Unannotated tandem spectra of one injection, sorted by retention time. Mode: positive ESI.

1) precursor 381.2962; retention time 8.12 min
133.0833(322)
142.0473(387)
184.8891(258)
204.1784(210)
220.9508(185)
246.8444(451)
250.0876(314)
272.8178(419)
312.8408(346)
315.2292(354)
363.1314(491)
363.8136(250)
372.2187(491)
381.3012(999)

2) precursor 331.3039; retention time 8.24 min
123.1153(333)
149.0596(999)
162.9105(276)
186.8756(439)
197.1888(382)
207.1776(455)
247.1442(374)
268.2629(325)
313.2732(300)
331.2998(690)

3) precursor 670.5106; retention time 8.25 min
89.0600(213)
133.0840(196)
175.1331(148)
186.1290(204)
215.1327(159)
256.8253(156)
269.2372(150)
287.8542(156)
366.2706(150)
445.2772(170)
484.3782(162)
509.3999(153)
534.0452(258)
635.1122(185)
653.4707(162)
653.9112(190)
668.9823(159)
670.5109(999)

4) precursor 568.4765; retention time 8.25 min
120.9893(524)
153.1600(375)
221.1368(506)
238.8579(400)
272.2596(381)
298.8583(387)
320.8579(312)
327.2105(300)
358.3434(468)
385.8567(343)
393.3394(400)
476.7866(368)
481.8613(312)
551.4451(631)
552.4677(312)
553.4676(481)
566.4167(350)
568.4849(999)

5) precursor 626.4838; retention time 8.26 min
117.0574(399)
162.9129(283)
177.1130(358)
180.1006(387)
219.1929(312)
226.9527(347)
255.9563(294)
283.1751(318)
344.3299(347)
366.8377(283)
383.2798(283)
391.2919(300)
435.3203(312)
581.4719(370)
609.5388(283)
622.9567(514)
623.4660(283)
626.4819(999)

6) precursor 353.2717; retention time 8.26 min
160.0181(134)
187.1338(574)
213.1342(393)
214.9898(401)
216.9194(409)
229.1936(378)
289.0461(236)
302.8339(378)
307.2678(252)
309.3132(370)
309.8623(362)
331.3049(999)
349.3167(283)

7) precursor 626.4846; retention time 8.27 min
128.1509(113)
131.0750(98)
133.0827(250)
141.1614(150)
177.1331(126)
200.9613(115)
265.1527(124)
275.1771(103)
275.2001(107)
304.8196(113)
350.2426(100)
389.2421(148)
405.3326(126)
581.4558(152)
610.5436(115)
623.0861(113)
623.3690(124)
626.4837(999)

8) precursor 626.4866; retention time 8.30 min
133.0856(299)
157.0920(307)
185.1433(209)
202.9135(329)
218.9167(218)
255.2605(213)
264.8390(260)
275.2103(265)
420.7129(341)
430.8075(209)
493.3144(290)
495.2723(235)
557.3757(248)
582.0720(235)
589.8677(226)
624.4072(222)
624.4862(265)
626.4916(999)

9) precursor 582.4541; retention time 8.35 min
89.0600(861)
145.1224(612)
161.1315(599)
208.1056(637)
222.1520(587)
233.2169(737)
266.2025(637)
294.9329(699)
299.2365(774)
315.2784(911)
352.2357(637)
383.3781(999)
471.1992(687)
476.7649(787)
494.4050(687)
498.7419(624)
526.3278(599)
571.3395(749)

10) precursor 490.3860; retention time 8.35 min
81.0716(544)
101.0936(633)
115.1112(999)
123.1153(437)
185.1322(526)
203.8999(482)
216.9283(437)
218.9046(571)
233.1773(553)
243.1662(428)
269.7104(651)
311.8286(526)
347.2780(553)
429.2858(473)
465.3444(508)
469.8452(473)
484.3610(526)
484.8684(553)

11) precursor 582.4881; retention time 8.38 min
85.1014(577)
162.0716(644)
183.2087(599)
199.1140(588)
211.2461(655)
231.1541(755)
244.8742(810)
251.9078(688)
291.1725(710)
303.8276(577)
352.2506(710)
383.3601(999)
391.3352(955)
397.2920(599)
439.8656(733)
470.3753(799)
515.0825(633)
543.2867(733)

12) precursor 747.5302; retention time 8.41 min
87.0492(895)
133.0833(755)
158.0952(685)
178.1161(651)
195.1258(627)
216.9269(593)
252.8745(604)
356.7838(685)
405.8572(662)
420.8840(627)
501.8950(685)
610.4871(581)
631.2161(685)
696.3450(546)
735.9912(581)
739.0307(790)
744.5568(743)
747.5308(999)

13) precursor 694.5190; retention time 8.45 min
175.1439(394)
216.9270(999)
217.0764(526)
226.9543(543)
242.8505(430)
248.9228(386)
279.7137(535)
311.3098(526)
313.2067(464)
319.1949(508)
350.8348(386)
380.2896(526)
385.3148(614)
437.9505(464)
451.2166(526)
578.5428(421)
625.9185(456)
672.4286(394)

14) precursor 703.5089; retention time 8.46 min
91.0541(529)
133.0852(495)
177.1119(428)
180.1034(705)
188.0978(462)
265.1624(571)
470.3754(512)
483.8010(428)
536.3587(588)
565.4201(445)
599.2758(445)
687.5333(504)
689.2388(395)
694.9969(907)
698.4865(537)
701.4686(437)
701.5687(487)
703.5001(999)

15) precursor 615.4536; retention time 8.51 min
90.9765(355)
101.0957(355)
131.0741(411)
163.1111(372)
177.1120(783)
180.9583(427)
181.8419(383)
243.1502(416)
316.2219(366)
397.2925(372)
472.2942(627)
509.3064(383)
597.5658(583)
598.5624(999)
598.6022(411)
606.9443(971)
607.4460(766)
609.4418(405)

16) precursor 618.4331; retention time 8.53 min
96.0960(354)
102.0694(422)
124.0834(495)
133.0864(558)
177.1151(549)
199.0944(345)
210.1180(640)
221.1399(513)
348.6855(363)
601.5312(322)
606.9426(886)
607.4428(686)
609.4415(577)
609.9263(509)
615.4564(999)
615.9589(949)
616.4606(867)
618.4364(849)

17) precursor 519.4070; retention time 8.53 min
101.0976(999)
115.1106(689)
117.0909(867)
143.1070(488)
174.1559(519)
175.1346(899)
184.8890(511)
185.1567(565)
186.1345(488)
214.1591(976)
231.1962(867)
243.1798(496)
269.7219(983)
422.3636(496)
483.3639(503)
511.9203(619)
513.8788(511)
516.3287(496)

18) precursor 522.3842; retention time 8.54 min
90.9783(189)
115.1089(390)
117.0921(457)
158.9646(234)
173.1540(999)
174.1559(260)
185.1297(230)
214.1483(386)
231.1934(215)
249.2056(219)
272.1974(271)
301.2241(193)
301.7143(256)
382.4243(200)
389.2578(212)
405.3245(204)
510.3428(230)
513.3621(357)

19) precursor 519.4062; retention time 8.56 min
115.1126(661)
173.1517(999)
175.1314(290)
193.0595(357)
193.1507(319)
214.1552(690)
221.0718(380)
241.2017(352)
261.2084(366)
269.7235(371)
272.1908(295)
272.7027(338)
289.2422(495)
327.7682(347)
405.2083(309)
429.2899(361)
511.3869(328)
513.8741(328)

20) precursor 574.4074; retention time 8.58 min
89.0604(539)
90.0628(380)
113.0678(380)
117.0952(554)
133.0876(976)
144.0802(389)
177.1114(924)
232.1284(366)
341.3348(436)
355.7892(567)
437.2810(403)
439.2446(394)
562.9148(633)
563.9136(520)
565.3851(633)
565.8901(567)
571.4282(661)
574.4067(999)

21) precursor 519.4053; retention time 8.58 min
81.0305(510)
115.1094(650)
115.1275(387)
117.0921(999)
173.1541(833)
177.1145(322)
185.1377(344)
203.1655(344)
214.1629(338)
233.1775(580)
243.1632(370)
249.2080(301)
269.7203(317)
289.2389(306)
291.2220(306)
385.8061(317)
416.7869(328)
429.2998(414)

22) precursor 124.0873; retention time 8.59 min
123.0925(149)
124.0324(138)
124.0884(999)
124.2872(135)
124.3559(78)
124.4158(89)
124.5156(40)

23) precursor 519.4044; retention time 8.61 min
89.0638(500)
117.9582(554)
133.0829(554)
135.1136(490)
174.1402(545)
177.1093(799)
211.0411(490)
213.1488(472)
231.1995(472)
243.1559(999)
254.2926(509)
255.0508(472)
291.2235(490)
308.8346(536)
356.7836(472)
369.3056(500)
517.2985(481)
517.3727(645)

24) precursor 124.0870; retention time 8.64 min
109.3156(129)
124.0866(999)

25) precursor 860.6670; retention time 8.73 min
121.1010(271)
133.0880(328)
145.1249(257)
213.1431(271)
283.1720(304)
341.3393(285)
346.8025(285)
385.3711(295)
400.7551(257)
450.8152(314)
488.4517(281)
505.3390(285)
506.3360(257)
575.4957(276)
668.6651(257)
817.7974(281)
829.1782(281)
860.6686(999)

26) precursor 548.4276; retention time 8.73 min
115.0785(294)
115.1122(917)
117.0904(999)
173.1551(989)
174.1620(391)
226.8314(319)
231.1951(492)
233.1767(463)
241.1957(348)
272.1993(391)
289.2375(560)
298.7418(676)
330.2384(367)
343.7771(420)
350.2539(405)
540.4099(449)
540.9233(319)
542.3856(299)

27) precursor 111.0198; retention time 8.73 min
106.0153(999)
111.0204(951)

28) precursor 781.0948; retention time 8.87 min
101.0937(535)
115.1106(659)
117.0919(535)
133.0879(999)
198.0188(525)
250.1536(679)
311.2184(577)
338.0402(587)
352.8034(752)
403.8932(515)
470.3110(587)
490.1403(535)
491.6819(546)
547.6561(525)
621.4202(566)
621.5540(556)
637.4646(577)
781.0945(638)

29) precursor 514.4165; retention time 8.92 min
159.1066(462)
184.1356(476)
184.8844(612)
184.9458(347)
187.0551(333)
255.9564(421)
256.1218(353)
284.8095(496)
313.0798(455)
326.8188(326)
344.7581(326)
399.2560(353)
446.8141(313)
457.4450(319)
465.7950(428)
471.7346(387)
475.3685(347)
514.4147(999)

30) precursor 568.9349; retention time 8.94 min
115.1111(999)
117.0893(440)
155.0975(432)
164.9212(424)
173.1567(839)
175.1385(400)
176.1371(440)
233.0805(512)
262.2539(440)
269.7335(552)
276.8318(432)
280.2800(648)
332.8808(408)
333.3090(464)
336.9263(424)
426.8142(408)
510.8102(592)
552.4958(671)

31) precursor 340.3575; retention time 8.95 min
76.9041(116)
88.0723(206)
90.9745(176)
97.0964(157)
111.1167(262)
135.1183(225)
160.0635(22)
162.9080(165)
163.0755(221)
196.2168(116)
236.8713(176)
249.9619(138)
252.8649(187)
279.1486(225)
289.1815(210)
338.2851(161)
338.3546(225)
340.3558(999)

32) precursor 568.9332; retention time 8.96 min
133.0883(183)
157.1045(221)
164.9275(200)
173.1539(302)
200.9642(212)
214.1551(421)
224.2788(189)
233.1772(624)
268.2610(334)
269.7172(212)
280.2666(491)
405.3168(200)
505.2051(221)
536.9946(212)
552.5014(999)
553.4967(293)
560.9247(197)
566.5011(221)

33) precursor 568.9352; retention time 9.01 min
147.1171(521)
154.1039(592)
161.0862(583)
164.9182(583)
173.1317(504)
173.1537(999)
174.0878(513)
175.1385(610)
199.2039(628)
211.1683(566)
214.1563(619)
227.2447(513)
298.7383(477)
369.8942(513)
428.7714(583)
441.2908(583)
538.3681(619)
539.4849(566)

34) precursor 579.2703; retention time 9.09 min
105.0719(124)
136.0745(175)
142.9406(215)
164.9206(999)
166.9124(128)
182.9320(135)
210.9251(124)
242.8413(119)
242.8661(114)
243.9485(133)
284.8139(126)
391.2495(154)
441.3019(184)
446.8022(149)
468.7953(145)
532.9443(138)
535.0575(156)
577.4008(170)

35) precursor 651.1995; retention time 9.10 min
84.0449(209)
133.9747(202)
142.9367(292)
164.9178(271)
185.1541(244)
204.2041(209)
220.8841(230)
233.0762(334)
255.2447(477)
259.1470(223)
264.8466(999)
265.8471(320)
270.2138(251)
282.8552(240)
418.8109(226)
441.2725(212)
647.4417(240)
649.5135(261)

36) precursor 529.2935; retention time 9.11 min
99.0435(387)
111.0812(326)
133.1499(408)
142.9402(999)
144.9383(449)
160.9501(401)
162.9081(306)
184.8919(367)
191.9069(306)
245.1359(421)
287.2782(353)
357.7797(306)
394.8871(306)
419.8123(415)
447.7076(320)
511.2909(809)
513.2834(333)
529.2953(394)

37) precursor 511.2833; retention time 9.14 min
89.0620(90)
93.0646(85)
117.0897(91)
120.9872(81)
142.9388(999)
144.9324(259)
147.1146(87)
156.9649(91)
160.9510(134)
177.1040(94)
268.2662(110)
283.1730(100)
283.9284(102)
450.4438(79)
451.3809(87)
494.4230(85)
506.3538(107)
511.2793(239)

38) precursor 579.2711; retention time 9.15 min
117.0854(126)
142.9390(274)
164.9211(999)
184.0601(141)
210.9276(126)
227.1998(206)
241.2186(126)
274.1130(126)
282.2810(206)
331.2397(135)
400.2935(116)
442.3083(161)
447.3060(139)
502.2690(118)
533.0537(139)
537.5243(129)
568.4354(129)
569.9389(116)

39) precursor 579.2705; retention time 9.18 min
110.0548(152)
111.0539(162)
115.1106(138)
147.0111(119)
164.9206(999)
177.1226(123)
210.9294(123)
211.2175(131)
227.2014(227)
248.9008(123)
282.2811(119)
341.1836(128)
426.7652(148)
441.2891(123)
464.8777(145)
577.4093(114)
577.5322(230)
579.2790(116)

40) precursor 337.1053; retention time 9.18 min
95.0834(250)
136.0907(414)
179.0912(250)
184.8837(278)
194.9148(244)
269.9230(187)
308.8977(233)
310.1988(204)
317.3365(204)
319.2943(267)
335.1736(307)
337.1092(999)

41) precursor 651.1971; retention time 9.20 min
89.0602(538)
105.0738(495)
161.1343(572)
164.9197(999)
166.9212(478)
218.9255(495)
220.0653(504)
226.9573(512)
233.1808(521)
249.1863(546)
253.8428(692)
264.8478(623)
265.8462(478)
278.9097(461)
284.8573(470)
477.2562(461)
512.3168(504)
649.5313(640)

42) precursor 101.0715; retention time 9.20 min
101.0703(999)
101.1437(129)

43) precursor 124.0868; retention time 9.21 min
123.0958(57)
123.9685(62)
124.0368(129)
124.0871(999)

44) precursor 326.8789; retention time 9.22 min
90.9757(999)
158.8913(366)
158.9645(641)
171.0795(549)
181.9573(508)
184.8852(375)
215.8860(325)
217.8827(333)
221.8947(491)
229.1369(375)
229.8929(508)
238.8860(325)
251.9115(433)
254.9750(333)
261.8905(466)
279.9167(666)
281.9159(333)
326.8768(383)

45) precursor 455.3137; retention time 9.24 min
80.9464(340)
133.0878(374)
161.0938(246)
181.9517(202)
226.9493(310)
242.8485(276)
284.9108(241)
296.9439(325)
309.2120(251)
319.9196(389)
353.2216(236)
384.7683(256)
388.8540(221)
407.3483(261)
410.7578(280)
420.9532(197)
453.2073(320)
455.3151(999)

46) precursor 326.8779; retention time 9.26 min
90.9749(360)
96.0512(254)
153.0716(279)
158.9639(999)
160.9173(316)
176.9718(285)
190.8975(329)
190.9634(379)
191.0650(267)
251.9270(161)
259.9732(316)
261.8917(261)
262.9014(236)
264.1923(205)
279.9065(695)
282.8777(385)

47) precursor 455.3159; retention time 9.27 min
159.9654(393)
184.8914(281)
211.0384(368)
216.9267(368)
242.8442(337)
244.8433(181)
284.9042(244)
324.8131(162)
326.8693(175)
388.8503(331)
408.3200(212)
408.3481(219)
430.6919(237)
452.3573(87)
453.3604(343)
455.3169(999)

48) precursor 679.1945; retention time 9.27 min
127.1134(266)
133.0856(253)
142.9379(999)
160.9500(270)
164.9238(257)
219.1903(279)
238.9104(223)
262.8918(214)
264.8483(364)
345.8592(223)
359.3079(279)
439.2076(326)
495.2590(480)
511.2851(270)
553.7255(244)
636.9680(279)
663.4455(300)
663.4641(394)

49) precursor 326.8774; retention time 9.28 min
87.9734(274)
90.9756(972)
122.0632(241)
158.9646(999)
182.8968(274)
184.8836(434)
190.0249(335)
190.9001(291)
203.1853(280)
220.8385(329)
238.8857(241)
245.1450(258)
261.8966(230)
263.9015(296)
264.8291(241)
292.9018(203)
325.2251(220)
325.2897(307)

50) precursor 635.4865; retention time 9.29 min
115.1126(999)
173.1488(514)
175.1280(570)
186.1237(450)
206.1373(535)
231.1965(415)
232.9084(415)
233.0349(408)
255.2254(457)
261.7100(443)
281.1150(436)
287.2004(401)
298.7383(492)
304.1363(422)
330.2361(837)
369.2674(492)
633.5204(457)
635.4839(401)

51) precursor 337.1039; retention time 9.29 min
190.9386(356)
223.1280(340)
337.1020(999)

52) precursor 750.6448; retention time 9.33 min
133.0809(78)
139.1456(79)
171.1364(78)
177.1145(81)
234.1713(77)
255.2276(254)
256.2318(100)
257.2415(82)
269.2145(79)
269.2466(223)
283.2634(954)
284.2651(265)
289.8207(85)
324.8130(78)
422.8151(75)
689.5208(77)
732.7370(77)
750.6448(999)

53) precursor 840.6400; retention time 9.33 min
142.9371(77)
165.1587(80)
184.1841(74)
214.1542(88)
227.2001(999)
228.2058(300)
229.2044(67)
244.9178(69)
281.2650(70)
315.2609(83)
384.7838(66)
410.7577(78)
522.9358(70)
549.3600(67)
671.4024(74)
677.5255(71)
837.6694(69)
840.6379(357)

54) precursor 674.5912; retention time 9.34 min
99.1205(582)
127.9012(547)
142.9371(495)
161.1341(487)
182.8726(504)
184.8827(469)
206.9030(591)
213.1053(469)
229.1938(539)
253.2159(469)
272.1974(608)
281.2458(999)
303.9040(478)
338.8336(547)
447.7012(669)
638.9861(478)
672.5184(834)
674.5925(739)

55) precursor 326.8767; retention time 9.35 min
90.9792(306)
116.9541(342)
158.9657(999)
160.9170(369)
190.8955(414)
208.9121(360)
233.8973(468)
238.8700(171)
263.8850(432)
281.9018(477)
282.9073(207)
284.8701(504)
309.3305(360)
312.1479(621)

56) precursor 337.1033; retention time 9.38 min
80.9518(999)
184.8889(898)
190.9056(811)
293.9335(492)

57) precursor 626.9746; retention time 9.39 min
76.0730(345)
81.0305(351)
115.1117(999)
115.1326(494)
117.0918(595)
185.1350(392)
226.9530(440)
231.1953(369)
239.1038(387)
280.2656(351)
284.8150(446)
299.2514(387)
313.2380(399)
320.7485(428)
365.2861(589)
388.8304(375)
415.2762(380)
608.5656(458)

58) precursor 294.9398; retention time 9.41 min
90.9802(402)
107.9667(343)
158.9613(195)
182.8942(360)
201.1305(219)
226.9524(999)
261.1155(254)
279.2018(325)

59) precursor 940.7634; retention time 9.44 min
117.0919(437)
165.9210(468)
255.2329(999)
270.2398(437)
283.2652(429)
283.3092(421)
284.2722(804)
291.2135(492)
310.2862(429)
330.2565(406)
352.9042(406)
400.8466(492)
546.6378(523)
558.6951(437)
605.7711(421)
608.4014(437)
938.4061(507)
940.7581(749)

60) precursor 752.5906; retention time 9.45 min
128.9578(362)
218.9253(243)
227.1989(999)
228.2077(450)
243.9481(239)
255.2292(378)
283.2607(247)
302.8306(251)
346.7875(259)
412.8554(235)
494.7589(259)
505.6740(243)
709.3809(271)
721.5067(231)
749.4918(271)
750.6360(287)
750.6698(251)
752.5827(581)

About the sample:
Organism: Homo sapiens
Acquired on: maXis
Method: C18 positive ESI, maXis Q-TOF
Material: skin swab, Face
Clinical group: healthy
Treatment: personal products before study
Time: week 0.5
Title: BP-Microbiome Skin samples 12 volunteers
